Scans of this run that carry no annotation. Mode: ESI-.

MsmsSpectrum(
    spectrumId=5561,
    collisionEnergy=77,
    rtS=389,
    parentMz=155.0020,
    peaks=[(44.757, 91), (63.923, 90), (70.262, 84), (101.207, 100), (105.526, 89), (140.593, 81), (142.554, 87)]
)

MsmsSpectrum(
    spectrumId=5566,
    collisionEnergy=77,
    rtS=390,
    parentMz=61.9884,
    peaks=[(45.994, 7), (61.988, 100)]
)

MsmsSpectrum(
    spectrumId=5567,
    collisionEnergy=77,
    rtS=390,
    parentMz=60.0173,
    peaks=[(60.017, 100)]
)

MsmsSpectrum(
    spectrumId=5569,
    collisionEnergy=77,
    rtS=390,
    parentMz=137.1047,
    peaks=[(42.031, 2), (137.105, 100)]
)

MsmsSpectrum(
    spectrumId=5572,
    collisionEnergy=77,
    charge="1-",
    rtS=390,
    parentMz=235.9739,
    peaks=[(59.014, 100), (154.058, 11), (176.025, 8), (205.771, 9)]
)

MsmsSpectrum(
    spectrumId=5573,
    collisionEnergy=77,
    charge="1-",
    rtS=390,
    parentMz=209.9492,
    peaks=[(49.534, 13), (51.340, 10), (52.657, 10), (56.620, 12), (61.988, 100), (105.000, 13)]
)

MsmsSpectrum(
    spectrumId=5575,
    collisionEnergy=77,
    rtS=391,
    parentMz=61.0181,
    peaks=[(61.018, 100)]
)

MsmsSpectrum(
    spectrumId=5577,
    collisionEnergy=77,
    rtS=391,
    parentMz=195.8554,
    peaks=[(45.994, 4), (61.988, 100), (195.855, 5)]
)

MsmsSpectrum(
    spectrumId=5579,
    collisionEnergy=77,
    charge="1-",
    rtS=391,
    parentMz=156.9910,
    peaks=[(59.014, 100), (68.637, 4), (89.917, 5), (125.825, 5)]
)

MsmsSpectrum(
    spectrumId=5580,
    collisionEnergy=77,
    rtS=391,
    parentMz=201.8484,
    peaks=[(59.014, 71), (60.017, 14), (61.988, 100), (86.939, 6)]
)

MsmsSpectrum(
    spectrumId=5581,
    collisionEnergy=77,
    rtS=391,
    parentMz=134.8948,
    peaks=[(61.971, 7), (89.986, 7), (99.926, 18), (134.895, 100)]
)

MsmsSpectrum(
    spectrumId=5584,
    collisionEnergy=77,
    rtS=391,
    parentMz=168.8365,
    peaks=[(71.642, 2), (168.837, 100)]
)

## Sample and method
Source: Escherichia coli
MS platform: Thermo Orbitrap Exploris 240
Treatment: untreated growth control
Material: bacterial cell pellet
Strain: clinical isolate
Time: 2 h
Run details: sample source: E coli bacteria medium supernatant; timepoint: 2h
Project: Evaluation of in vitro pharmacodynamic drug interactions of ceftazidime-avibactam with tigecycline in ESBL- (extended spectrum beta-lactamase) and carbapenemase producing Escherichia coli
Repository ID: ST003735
